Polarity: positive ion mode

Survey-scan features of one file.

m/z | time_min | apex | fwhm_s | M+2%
231.173 | 3.36 | 1.3e2 | 3 | -
130.968 | 3.44 | 6.5e1 | 81 | -
581.149 | 3.60 | 3.3e3 | 3 | 10
580.146 | 3.61 | 8.1e1 | 3 | -
613.139 | 3.61 | 8.1e1 | 3 | -
563.133 | 3.62 | 6.2e1 | 3 | -
177.056 | 3.65 | 1.1e2 | 4 | -
128.953 | 3.68 | 5.8e1 | 79 | -
595.167 | 3.78 | 1.7e2 | 3 | -
408.177 | 3.86 | 8.8e1 | 4 | -
581.149 | 3.86 | 3.4e3 | 3 | 9
603.136 | 3.86 | 1.2e2 | 6 | -
563.140 | 3.86 | 7.9e1 | 6 | -
613.147 | 3.86 | 7.2e1 | 3 | -
580.145 | 3.86 | 6.8e1 | 5 | -
634.064 | 3.86 | 6.5e1 | 3 | -
1161.304 | 3.86 | 5.8e1 | 3 | -
245.187 | 3.87 | 1.0e2 | 3 | -
565.153 | 3.89 | 3.3e3 | 3 | 9
587.142 | 3.89 | 1.0e2 | 4 | -
463.184 | 3.91 | 6.9e1 | 3 | -
723.092 | 3.92 | 7.8e1 | 3 | -
612.169 | 3.92 | 3.2e3 | 3 | 8
449.108 | 3.92 | 2.8e2 | 3 | -
664.076 | 3.92 | 2.2e2 | 4 | -
633.144 | 3.92 | 1.9e2 | 4 | -
1221.324 | 3.92 | 1.4e2 | 2 | -
1275.244 | 3.92 | 1.2e2 | 4 | -
612.733 | 3.92 | 8.4e1 | 2 | -
612.418 | 3.92 | 5.5e1 | 3 | -
610.156 | 3.93 | 1.9e2 | 3 | -
665.082 | 3.93 | 1.9e2 | 4 | -
757.224 | 3.97 | 5.9e1 | 3 | -
595.168 | 4.00 | 2.2e2 | 3 | -
581.156 | 4.00 | 7.9e1 | 6 | -
581.150 | 4.01 | 6.7e1 | 4 | -
652.809 | 4.04 | 6.1e1 | 3 | -
565.155 | 4.06 | 2.2e3 | 3 | 8
245.186 | 4.06 | 1.1e2 | 2 | -
587.142 | 4.06 | 8.9e1 | 3 | -
